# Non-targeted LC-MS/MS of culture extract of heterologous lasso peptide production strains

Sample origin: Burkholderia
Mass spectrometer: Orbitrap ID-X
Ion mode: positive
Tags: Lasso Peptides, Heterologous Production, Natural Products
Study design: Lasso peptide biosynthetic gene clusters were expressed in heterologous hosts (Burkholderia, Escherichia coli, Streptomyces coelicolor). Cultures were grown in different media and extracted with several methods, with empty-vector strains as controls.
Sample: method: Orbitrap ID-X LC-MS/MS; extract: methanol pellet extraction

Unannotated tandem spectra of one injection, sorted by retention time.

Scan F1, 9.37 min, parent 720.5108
87.0452[11],89.0609[100],95.0869[5],117.0920[9],133.0881[39],177.1149[12],184.9432[4],201.1873[4],563.5145[19]

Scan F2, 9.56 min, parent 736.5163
83.0867[10],85.1018[4],95.0869[20],97.1026[8],109.1029[12],121.1023[5],123.1182[5],135.1183[6],149.1341[5],305.1143[4],308.2648[11],313.2780[5],563.5148[100],564.5184[74]

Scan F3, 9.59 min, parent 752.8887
95.0853[7],325.2741[4],399.2424[5],550.7153[4],563.5051[100],563.5992[7],564.5113[15],710.7095[6],710.8487[11],752.8927[8]

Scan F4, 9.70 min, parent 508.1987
89.0593[8],165.7979[4],181.0520[4],213.9417[16],215.9574[42],228.9414[14],253.9740[7],269.9693[5],271.9840[100],294.9883[6],306.9873[7],321.0023[8],447.1461[11],508.2016[5]

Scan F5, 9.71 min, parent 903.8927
190.1968[3],568.5551[4],689.9099[6],690.9184[14],691.9109[12],692.9156[17],903.8937[100]

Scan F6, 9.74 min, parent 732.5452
87.0451[9],89.0609[100],95.0865[5],133.0880[48],177.1152[11],547.3452[16],591.5444[12]

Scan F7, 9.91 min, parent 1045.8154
103.8866[2],117.0393[2],223.8411[4],227.0216[3],273.7641[3],352.2712[3],368.6997[4],658.0351[4],845.8593[32],847.8553[28],1045.8236[100]

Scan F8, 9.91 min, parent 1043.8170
124.0716[3],224.8454[4],283.2509[5],536.0366[5],843.8513[21],845.8509[25],1043.8176[100]

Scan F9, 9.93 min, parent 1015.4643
715.3063[28],759.2959[30],803.2850[44],847.2747[100],903.3362[36],959.4006[40],1015.4615[51]

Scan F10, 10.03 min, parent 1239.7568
127.0696[5],156.8168[6],182.9448[25],184.9433[23],263.9427[6],328.7326[8],543.2464[19],662.1654[6],701.9211[10],757.0104[9],1239.7633[100]

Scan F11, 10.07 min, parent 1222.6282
120.0803[12],242.1128[5],339.1658[7],446.1883[13],525.2286[6],543.2402[100]

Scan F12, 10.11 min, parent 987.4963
215.9564[31],258.9987[10],271.9829[96],321.0032[16],325.2737[67],335.0186[12],338.9649[12],351.9490[24],391.0823[9],461.1595[100],522.2117[96],602.1782[32],865.3898[32],908.4318[22]

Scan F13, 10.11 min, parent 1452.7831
215.9563[22],271.9829[79],321.0031[15],325.2736[61],335.0184[12],351.9488[23],461.1596[100],522.2116[89],602.1776[30],865.3891[54],908.4314[38],926.4412[46],969.4823[23],987.4940[48]

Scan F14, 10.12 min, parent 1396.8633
251.2369[4],294.2796[7],325.2738[100],326.2773[40],405.2408[5],448.2826[28],449.2856[14],466.2925[75],467.2958[39]

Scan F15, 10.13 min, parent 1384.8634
313.2738[100],325.2737[64],448.2820[17],449.2077[5],454.2932[23],466.2921[46]

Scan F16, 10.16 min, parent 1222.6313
120.0815[10],242.1163[5],339.1689[7],446.1927[12],525.2377[5],543.2460[100],702.9234[5]

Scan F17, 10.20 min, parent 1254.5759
845.8428[8],856.8553[18],857.8517[24],858.8531[44],860.8513[20],1038.8130[21],1039.8018[9],1040.7993[23],1066.8035[21],1067.8126[6],1068.8053[17],1194.7465[11],1222.7434[35],1223.7532[100]

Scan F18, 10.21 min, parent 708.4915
87.0454[18],89.0609[100],121.0666[14],131.0717[8],133.0879[61],147.0819[12],165.0925[12],177.1146[17],233.1936[31],277.2215[45],321.2470[8],495.2748[18],551.3384[9],551.5130[7]

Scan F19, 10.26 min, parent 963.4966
213.9408[6],215.9565[28],269.9676[6],271.9828[100],313.2738[40],338.9649[6],351.9491[13],364.9330[10],510.2119[84],590.1780[17],603.1624[8],841.3901[26],884.4317[11],902.4423[5]

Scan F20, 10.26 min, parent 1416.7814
215.9563[25],271.9828[100],313.2738[44],351.9488[16],364.9325[11],510.2119[100],590.1782[24],603.1619[11],841.3904[55],884.4327[20],902.4435[35],945.4860[17],958.3640[8],963.4947[32]

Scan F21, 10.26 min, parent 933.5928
313.2735[40],325.2736[11],339.2889[100],436.2810[7],454.2924[14],480.3086[14]

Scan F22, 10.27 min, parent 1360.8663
282.2787[6],313.2740[100],393.2411[8],436.2828[36],454.2928[98]

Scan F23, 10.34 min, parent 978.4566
101.0015[12],132.0650[21],136.1701[15],429.7594[27],907.0089[33],913.0018[31],922.0192[38],948.5411[27],963.5590[89],969.5613[100]

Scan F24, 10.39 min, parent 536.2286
167.0556[8],181.0522[10],195.0683[8],213.9411[11],215.9567[45],228.9408[16],269.9674[7],271.9828[100],299.0618[37],306.9885[7],335.0185[8],349.0339[8],475.1738[24],536.2256[7]

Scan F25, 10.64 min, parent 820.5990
89.0593[100],131.0698[7],133.0854[90],175.0961[6],177.1118[21],221.1379[7],635.3842[30],820.5974[13]

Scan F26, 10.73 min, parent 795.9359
182.9442[100],184.9422[58],315.9973[7],317.9939[10],458.0399[6],496.5282[7],517.0523[9],524.9562[28],526.9572[55],595.9817[8],597.9717[12],737.5074[20],777.9229[14],795.9354[43]

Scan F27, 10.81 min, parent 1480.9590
322.3102[8],353.3044[100],433.2719[5],476.3128[28],494.3232[80]

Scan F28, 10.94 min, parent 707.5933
115.0883[100],116.0724[11],359.3121[8],377.3243[31],378.3082[13],395.3350[19]

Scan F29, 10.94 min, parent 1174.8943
115.0861[40],333.2899[7],351.3000[27],352.2838[10],369.3112[16],681.5761[100]

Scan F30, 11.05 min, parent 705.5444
87.0454[11],89.0610[100],90.0644[23],91.0655[9],133.0881[51],134.0915[21],135.0931[11],137.0707[6],177.1151[8],178.1188[5],504.3213[4],505.3215[14],506.3241[15],564.5182[11]

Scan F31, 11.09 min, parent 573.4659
87.0436[5],89.0593[100],90.0626[30],91.0636[14],133.0854[48],134.0889[24],135.0902[14],177.1116[8],178.1152[6],179.1164[5],372.2309[9],373.2330[24],374.2358[19]

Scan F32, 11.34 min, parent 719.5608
87.0452[12],89.0609[100],90.0643[29],91.0654[11],133.0879[52],134.0914[20],135.0928[9],177.1151[9],178.1186[6],504.3199[5],505.3215[10],506.3232[13],719.5543[7]

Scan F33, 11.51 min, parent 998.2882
149.0450[19],281.0521[19],285.0110[53],286.0107[17],299.0629[40],300.0641[20],341.0197[15],355.0712[100],356.0715[59],359.0297[48],360.0298[32],371.1029[27],429.0906[31],430.0915[23]

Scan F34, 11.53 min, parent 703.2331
89.0609[100],133.0879[65],285.0152[21],286.0159[18],287.0131[19],299.0682[20],300.0685[21],301.0656[19],355.0765[29],356.0774[50],357.0750[53],358.0752[44],361.0335[18],504.3192[18]

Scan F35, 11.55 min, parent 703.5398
89.0609[100],91.0586[19],133.0880[59],285.0154[17],287.0134[17],299.0681[17],300.0684[17],301.0658[18],355.0767[28],356.0775[42],357.0751[49],358.0752[38],361.0334[17],504.3192[16]

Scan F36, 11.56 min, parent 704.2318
89.0609[46],91.0586[24],133.0879[27],283.0547[17],285.0153[19],287.0132[33],301.0659[34],355.0767[28],356.0775[38],357.0748[100],358.0750[43],359.0732[44],361.0331[32],373.1069[29]

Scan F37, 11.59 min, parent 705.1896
89.0609[65],91.0586[36],133.0878[42],287.0128[33],301.0656[43],356.0763[45],357.0748[91],358.0750[100],359.0730[56],360.0731[38],361.0329[32],362.0333[34],373.1059[31],374.1063[39]

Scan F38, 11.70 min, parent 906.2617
149.0443[33],167.0551[12],221.0842[44],225.0427[30],239.0945[40],281.0511[23],285.0096[31],299.0617[56],341.0173[29],344.9756[10],355.0693[100],359.0281[71],418.9959[13],429.0886[71]

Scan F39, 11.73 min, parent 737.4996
89.0608[18],95.0864[5],133.0877[10],176.9950[15],415.2307[100],416.2343[100],427.2304[22],428.2332[32],564.5179[42]

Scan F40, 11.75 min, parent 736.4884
89.0609[7],176.9954[6],415.1627[4],415.2305[100],427.2310[26],563.5142[16]

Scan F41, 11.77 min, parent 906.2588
149.0448[30],167.0550[12],221.0845[41],225.0432[22],227.0232[9],239.0950[39],281.0515[27],285.0103[28],299.0621[48],341.0167[23],355.0695[100],359.0283[64],415.0377[14],429.0891[69]

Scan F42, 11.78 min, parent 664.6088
89.0600[100],133.0866[61],177.1134[13],195.1243[7],239.1508[7],283.1777[92],439.2076[9],440.2111[13],495.2713[13],496.2743[30],551.3369[5],552.3367[14],608.3991[10],664.6113[8]

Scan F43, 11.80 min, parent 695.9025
315.9969[50],317.9950[100],695.9026[80]

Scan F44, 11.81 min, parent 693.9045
315.9967[100],317.9950[52],693.9045[78]

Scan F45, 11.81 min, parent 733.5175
87.0453[16],89.0609[100],90.0643[8],117.0927[6],133.0879[55],134.0913[8],177.1151[16],221.1422[5],547.3435[5],548.3466[9]

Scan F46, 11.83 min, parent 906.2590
149.0439[34],167.0546[13],221.0837[45],225.0423[27],239.0941[35],281.0510[26],285.0093[23],299.0613[56],341.0175[23],344.9758[12],355.0690[100],359.0276[80],415.0368[11],429.0884[82]

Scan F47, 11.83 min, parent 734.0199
87.0452[13],89.0608[100],90.0643[10],133.0879[55],134.0913[11],177.1149[10],548.3456[9]

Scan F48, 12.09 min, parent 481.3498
89.0593[21],89.8690[3],98.1086[3],133.0854[12],239.1478[5],240.1514[3],283.1746[3],321.9134[3],445.4130[3],454.1910[3],481.3495[100]

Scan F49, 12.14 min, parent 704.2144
89.0609[100],90.0643[16],91.0587[16],133.0880[62],134.0915[15],223.0677[25],285.0155[20],299.0677[18],355.0765[40],356.0773[24],357.0751[47],359.0356[17],361.0336[20],431.0968[18]

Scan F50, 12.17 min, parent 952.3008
268.9797[11],285.0094[23],299.0628[37],355.0709[87],359.0297[42],371.1025[21],429.0909[32],433.0763[11],434.0799[14],468.1024[13],541.1219[67],542.1227[100],615.1406[13],616.1454[25]

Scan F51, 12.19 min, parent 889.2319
149.0443[51],167.0550[16],221.0841[47],225.0427[37],239.0946[31],268.9786[14],281.0509[32],285.0098[36],299.0618[62],341.0174[41],355.0696[93],359.0280[100],418.9964[13],429.0885[64]

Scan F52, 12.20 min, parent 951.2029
211.0191[5],355.0695[5],433.0760[21],467.1013[21],507.0932[6],541.1199[100],615.1391[24],951.1945[12]

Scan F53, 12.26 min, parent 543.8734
73.9886[2],89.0593[46],90.0624[7],133.0855[26],134.0890[6],177.1114[4],305.2044[2],306.9998[3],327.1995[5],328.2047[5],329.2081[2],371.2271[3],372.2304[3],543.8720[100]

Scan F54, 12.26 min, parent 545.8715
89.0594[18],127.0381[3],133.0856[9],151.0958[10],308.9991[4],325.1046[3],349.1847[4],545.8704[100]

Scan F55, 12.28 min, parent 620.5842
89.0594[74],133.0856[51],151.0962[5],177.1118[6],195.1224[6],239.1489[100]

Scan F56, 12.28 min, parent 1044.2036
149.0450[100],167.0554[39],221.0850[45],239.0958[39],344.9766[33],460.9541[35],535.9742[31],594.9383[33],595.9407[29],655.9052[42],728.9252[37],729.9239[81],743.9777[59],817.9933[61]

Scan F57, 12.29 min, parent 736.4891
176.9954[6],415.2308[100],427.2312[24],563.5145[19]

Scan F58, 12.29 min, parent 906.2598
149.0452[39],167.0555[15],221.0855[50],225.0440[34],239.0958[34],281.0532[31],285.0113[26],299.0630[46],341.0198[32],344.9774[12],355.0713[100],359.0296[82],418.9960[18],429.0911[89]

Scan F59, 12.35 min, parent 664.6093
87.0445[4],89.0602[100],133.0868[60],177.1136[13],195.1244[6],239.1515[8],283.1783[95],439.2076[5],440.2113[8],495.2705[10],496.2744[27],552.3380[15],608.4003[9],664.6116[9]

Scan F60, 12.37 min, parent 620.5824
89.0594[69],133.0856[49],151.0963[6],177.1120[7],195.1223[5],239.1491[100]

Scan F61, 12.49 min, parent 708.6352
85.1019[5],87.0453[8],89.0609[89],117.0926[15],133.0879[50],177.1151[12],221.1407[5],327.2074[19],383.1493[10],439.2123[37],495.2752[100],551.3391[59],607.4028[44],663.4659[34]

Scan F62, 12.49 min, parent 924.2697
149.0459[39],281.0546[23],285.0122[45],299.0647[58],341.0220[27],355.0732[100],356.0739[49],357.0713[48],359.0318[54],360.0326[27],361.0294[30],371.1044[26],429.0937[27],431.0925[27]

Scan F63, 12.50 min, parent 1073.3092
149.0448[25],223.0634[17],281.0525[24],285.0107[34],299.0632[45],341.0197[17],355.0708[100],356.0722[36],357.0694[26],359.0295[45],360.0292[16],361.0269[19],371.1021[23],429.0889[31]

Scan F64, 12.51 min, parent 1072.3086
149.0459[21],223.0655[10],225.0434[14],268.9815[14],281.0545[15],285.0128[47],299.0648[45],303.0222[10],341.0222[23],355.0728[100],359.0320[54],371.1045[28],429.0940[30],445.1283[13]

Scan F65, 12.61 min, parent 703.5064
87.0453[13],89.0609[100],90.0643[10],133.0880[61],134.0915[11],177.1153[14],503.3161[10],504.3199[16]

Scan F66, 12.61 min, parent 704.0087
87.0452[11],89.0609[100],90.0643[12],133.0879[56],134.0913[10],177.1151[14],503.3153[8],504.3188[13]

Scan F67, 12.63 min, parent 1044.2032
149.0450[100],167.0557[35],221.0850[65],225.0435[31],239.0955[56],418.9979[34],460.9533[44],534.9722[47],594.9398[63],608.9913[32],654.9050[35],728.9254[82],742.9767[57],816.9968[49]

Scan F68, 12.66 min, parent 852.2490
149.0444[44],167.0552[18],221.0845[27],223.0634[19],239.0949[20],281.0512[23],285.0101[36],299.0619[47],355.0698[100],359.0282[36],371.1017[23],429.0896[23],462.9503[25],639.0908[17]

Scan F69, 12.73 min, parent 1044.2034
149.0444[100],167.0550[34],221.0844[78],225.0428[31],239.0949[53],299.0620[30],534.9694[28],535.9708[28],594.9388[28],595.9377[39],728.9216[29],729.9219[64],743.9742[46],817.9933[52]

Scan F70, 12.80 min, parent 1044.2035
149.0451[100],167.0557[35],221.0852[74],225.0438[26],239.0958[50],299.0631[30],460.9533[25],534.9719[28],535.9721[26],595.9406[33],728.9254[30],729.9251[65],743.9785[46],817.9951[48]

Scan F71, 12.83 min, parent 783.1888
89.0593[17],89.0645[3],133.0856[14],200.2299[2],227.2023[3],243.9680[3],415.2540[11],416.2590[3],543.4330[3],783.1861[100]

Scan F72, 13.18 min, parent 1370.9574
383.1416[6],439.2034[23],495.2655[87],551.3282[67],607.3911[73],663.4532[100],708.5112[18]

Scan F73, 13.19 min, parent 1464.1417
685.4353[100],686.4388[82],801.6931[20],802.6973[26]

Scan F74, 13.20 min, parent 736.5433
89.0608[6],95.0868[5],176.9953[4],415.2304[100],427.2305[26],563.5144[29],564.5177[6]

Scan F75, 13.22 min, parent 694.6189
87.0438[4],89.0593[100],133.0854[72],177.1120[12],239.1483[6],283.1753[7],327.2009[75],439.2044[8],495.2659[22],551.3269[13],607.3918[8],663.4509[7],694.6181[10]

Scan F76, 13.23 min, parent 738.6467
87.0453[6],89.0609[100],133.0880[65],177.1152[15],221.1411[4],283.1797[4],327.2081[6],371.2352[51],415.2287[5],416.2340[7],563.5114[4]

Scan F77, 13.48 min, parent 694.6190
89.0592[100],133.0853[68],177.1116[13],239.1485[5],283.1749[6],327.2009[71],694.6177[11]

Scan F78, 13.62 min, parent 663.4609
327.0771[4],383.1407[15],439.2025[37],495.2646[81],551.3269[38],607.3896[23],663.4625[100]

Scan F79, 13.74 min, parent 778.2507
285.0098[24],287.0077[31],299.0622[35],300.0629[24],301.0599[47],355.0697[42],356.0706[43],357.0680[100],358.0681[43],359.0669[30],360.0286[19],361.0265[49],373.0993[33],431.0877[24]

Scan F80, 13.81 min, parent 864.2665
91.0571[8],149.0447[12],223.0635[11],225.0428[8],237.0792[66],268.9784[10],281.0513[18],285.0099[33],299.0620[37],341.0177[13],355.0695[100],359.0281[39],371.1012[23],429.0887[26]

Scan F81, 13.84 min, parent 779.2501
198.9737[27],287.0076[32],301.0597[32],302.0600[23],355.0696[32],356.0703[46],357.0678[100],358.0678[88],359.0662[42],361.0261[37],362.0268[32],373.0999[26],374.0995[25],432.0873[24]

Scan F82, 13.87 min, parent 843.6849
89.0595[12],95.0850[4],133.0863[7],169.9184[6],374.9995[8],622.3221[9],707.4950[16],843.6891[100]

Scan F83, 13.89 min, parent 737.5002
89.0607[8],95.0864[9],176.9955[12],355.6937[5],415.2309[100],416.2346[97],427.2304[22],428.2357[32],564.5181[50],565.5123[10],593.4504[5]

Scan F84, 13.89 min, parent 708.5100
89.0610[19],133.0880[11],177.1154[4],327.2076[9],383.1489[7],439.2128[32],495.1899[5],495.2756[100],551.3398[58],607.4036[48],663.4670[41],708.5089[78]

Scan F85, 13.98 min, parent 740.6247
87.0453[17],89.0609[100],95.0868[13],101.0612[14],133.0880[73],149.0832[9],151.1505[12],177.1152[12],221.1423[14],239.1533[26],351.2805[13],425.3201[10],499.3566[11],611.4844[13]
